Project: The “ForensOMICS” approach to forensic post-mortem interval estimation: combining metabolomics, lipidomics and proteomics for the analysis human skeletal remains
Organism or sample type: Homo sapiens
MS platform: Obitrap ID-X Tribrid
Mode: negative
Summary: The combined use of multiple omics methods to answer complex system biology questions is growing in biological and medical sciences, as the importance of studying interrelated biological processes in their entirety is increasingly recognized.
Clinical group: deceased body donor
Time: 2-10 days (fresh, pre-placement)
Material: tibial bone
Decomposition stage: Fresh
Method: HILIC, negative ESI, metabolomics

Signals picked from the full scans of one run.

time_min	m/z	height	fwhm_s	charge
7.50	739.534	3.7e4	13	-
7.50	441.279	3.4e4	24	-
7.50	871.662	3.2e4	12	-
7.51	509.375	7.7e4	5	1
7.51	421.278	3.6e4	29	-
7.52	941.705	3.3e4	10	-
7.53	687.541	3.2e4	5	-
7.54	531.370	7.1e4	56	-
7.54	755.564	6.1e4	5	1
7.54	943.723	3.2e4	14	-
7.54	722.405	2.9e4	28	-
7.55	869.596	1.3e5	6	1
7.55	930.708	3.1e4	13	-
7.55	968.740	3.0e4	18	-
7.56	895.612	8.6e4	7	1
7.56	1033.788	4.0e4	17	-
7.57	772.374	9.0e4	14	-
7.57	835.590	7.9e4	7	1
7.57	776.956	7.3e4	5	2
7.57	775.530	7.0e4	5	1
7.57	937.583	5.1e4	6	1
7.58	795.632	5.3e4	9	1
7.58	730.573	3.2e4	6	-
7.58	1005.569	3.0e4	6	-
7.59	1091.237	6.0e4	5	1
7.59	944.685	3.8e4	13	-
7.60	753.546	8.4e4	14	1
7.60	570.508	6.3e4	5	-
7.60	1089.238	5.7e4	5	-
7.60	871.548	3.5e4	6	-
7.60	774.375	3.0e4	12	-
7.61	803.561	1.0e5	6	-
7.61	841.572	4.2e4	6	-
7.61	959.674	4.1e4	17	-
7.61	819.595	3.8e4	9	1
7.61	608.319	2.9e4	15	-
7.62	781.579	1.3e5	6	1
7.62	726.384	9.7e4	30	-
7.62	921.626	8.5e4	6	1
7.62	1090.239	6.3e4	5	-
7.62	809.572	5.1e4	6	1
7.62	877.551	5.1e4	9	1
7.62	845.414	4.7e4	6	-
7.62	1116.256	4.4e4	4	1
7.62	484.328	4.4e4	11	-
7.62	730.328	4.4e4	11	-
7.62	989.614	4.2e4	6	-
7.62	751.407	3.6e4	31	-
7.62	1019.697	3.5e4	25	-
7.62	811.588	3.3e4	3	-
7.62	798.571	3.2e4	6	-
7.62	673.391	3.2e4	29	-
7.62	840.469	3.1e4	20	-
7.62	807.559	8.0e4	6	1
7.62	919.598	4.3e4	9	-
7.62	793.542	3.4e4	7	-
7.62	960.542	3.0e4	4	-
7.63	801.546	6.7e4	6	1
7.63	716.521	4.6e4	6	-
7.63	861.605	4.4e4	7	-
7.63	874.610	4.1e4	14	-
7.63	721.410	3.4e4	17	-
7.63	912.680	3.3e4	13	-
7.64	482.331	8.4e4	34	-
7.64	766.536	5.6e4	5	-
7.64	897.565	5.2e4	14	-
7.64	1039.702	3.1e4	12	-
7.64	752.409	2.9e4	11	-
7.65	955.719	1.1e5	5	1
7.65	483.326	9.6e4	30	-
7.65	915.652	4.5e4	6	1
7.65	797.397	4.3e4	10	-
7.65	819.557	4.2e4	6	-
7.65	757.559	4.1e4	6	-
7.65	1034.548	3.5e4	4	-
7.65	559.305	3.4e4	15	-
7.65	920.599	3.3e4	9	-
7.65	936.664	3.2e4	2	-
7.65	899.623	2.9e4	10	-
7.66	966.561	6.2e4	4	-
7.66	821.647	5.8e4	13	1
7.66	820.559	4.8e4	6	1
7.66	865.583	4.0e4	15	1
7.66	762.454	3.9e4	25	-
7.66	755.542	3.3e4	6	-
7.66	847.659	3.1e4	8	-
7.66	934.705	3.0e4	5	-
7.66	960.720	2.9e4	4	-
7.66	865.673	2.9e4	4	-
7.67	833.574	1.3e5	6	1
7.67	570.464	4.4e4	3	-
7.67	1042.779	4.3e4	4	-
7.67	834.615	4.1e4	4	-
7.67	859.662	3.8e4	7	1
7.67	653.478	3.8e4	5	-
7.67	808.633	3.5e4	4	-
7.67	590.489	3.3e4	4	-
7.67	954.692	3.0e4	8	-
7.67	556.484	2.9e4	2	-
7.68	986.694	4.8e4	13	-
7.68	656.883	3.6e4	46	-
7.68	997.722	3.3e4	7	-
7.68	885.672	3.1e4	11	-
7.68	1043.698	3.0e4	9	1
7.69	625.550	5.3e4	6	-
7.69	1032.714	3.2e4	4	-
7.69	700.444	2.9e4	30	-
7.70	695.494	9.8e4	6	-
7.70	583.344	5.5e4	6	-
7.70	721.560	4.9e4	5	-
7.70	959.718	4.0e4	17	-
7.70	1068.797	2.9e4	4	-
7.71	700.492	1.3e5	6	-
7.71	690.531	1.3e5	6	-
7.71	941.664	5.5e4	16	-
7.71	1081.998	5.3e4	5	-
7.71	621.471	4.4e4	5	-
7.71	832.690	3.4e4	5	-
7.72	969.697	1.4e5	21	1
7.72	583.554	1.3e5	4	-
7.72	640.466	1.1e5	5	1
7.72	708.453	7.0e4	5	-
7.72	977.715	5.7e4	7	1
7.72	838.609	5.4e4	6	-
7.72	690.390	5.2e4	10	-
7.72	929.704	4.3e4	22	-
7.72	583.213	3.9e4	31	-
7.72	390.889	3.6e4	27	-
7.73	587.519	1.0e5	5	-
7.73	833.649	9.7e4	7	1
7.73	785.589	6.4e4	6	-
7.73	608.503	6.3e4	4	-
7.73	568.627	4.3e4	6	-
7.73	724.439	4.2e4	5	-
7.73	912.602	4.1e4	22	-
7.73	734.522	3.3e4	5	-
7.74	831.688	9.6e4	5	-
7.74	610.503	3.9e4	7	-
7.74	682.504	3.5e4	8	-
7.75	772.591	1.2e5	5	-
7.75	920.704	5.6e4	23	-
7.75	813.621	4.6e4	13	-
7.75	790.402	4.0e4	5	-
7.75	576.372	3.7e4	5	-
7.75	612.517	3.6e4	6	-
7.76	913.586	1.3e5	4	1
7.76	712.836	6.1e4	5	-
7.76	717.586	5.9e4	3	-
7.76	679.494	5.8e4	11	-
7.76	477.341	5.0e4	12	-
7.76	620.535	3.7e4	6	-
7.76	595.369	3.3e4	6	-
7.77	907.566	3.6e4	5	-
7.77	942.667	3.4e4	17	-
7.78	895.683	7.7e4	19	1
7.78	835.586	6.2e4	3	-
7.79	823.585	6.1e4	5	1
7.79	649.370	5.8e4	11	-
7.79	767.579	5.2e4	7	-
7.80	369.157	1.3e5	361	-
7.80	742.536	7.2e4	5	1
7.80	956.723	6.0e4	7	-
7.80	935.717	4.2e4	8	-
7.80	1025.782	3.5e4	3	-
7.81	861.605	1.2e5	7	1
7.81	588.895	7.2e4	46	-
7.81	923.581	5.4e4	6	-
7.81	701.509	3.6e4	9	-
7.82	640.837	4.4e4	20	-
7.82	792.570	3.3e4	5	-
7.83	811.592	5.3e4	7	-
7.83	721.410	4.5e4	8	1
7.83	631.344	4.1e4	10	-
7.84	967.682	1.0e5	6	1
7.84	911.677	8.4e4	13	1
7.84	721.559	7.3e4	7	1
7.84	509.350	5.9e4	10	-
7.84	773.376	5.7e4	9	-
7.84	877.550	5.5e4	7	-
7.84	647.534	4.5e4	6	1
7.84	727.387	4.1e4	51	-
7.84	466.300	3.6e4	9	-
7.84	983.717	3.6e4	5	-
7.84	993.685	3.6e4	7	1
7.84	698.583	3.5e4	4	-
7.84	755.543	3.5e4	7	-
7.84	683.311	3.2e4	21	-
7.84	441.278	2.9e4	8	-
7.84	832.450	2.9e4	7	-
7.85	709.559	1.1e5	5	1
7.85	815.625	9.4e4	6	1
7.85	723.575	7.9e4	5	1
7.85	482.331	7.2e4	9	-
7.85	708.612	6.5e4	8	1
7.85	831.558	5.1e4	11	-
7.85	1051.798	4.6e4	14	-
7.85	1077.692	4.0e4	6	-
7.85	535.384	3.9e4	9	-
7.85	747.426	3.8e4	9	-
7.85	676.391	3.5e4	12	-
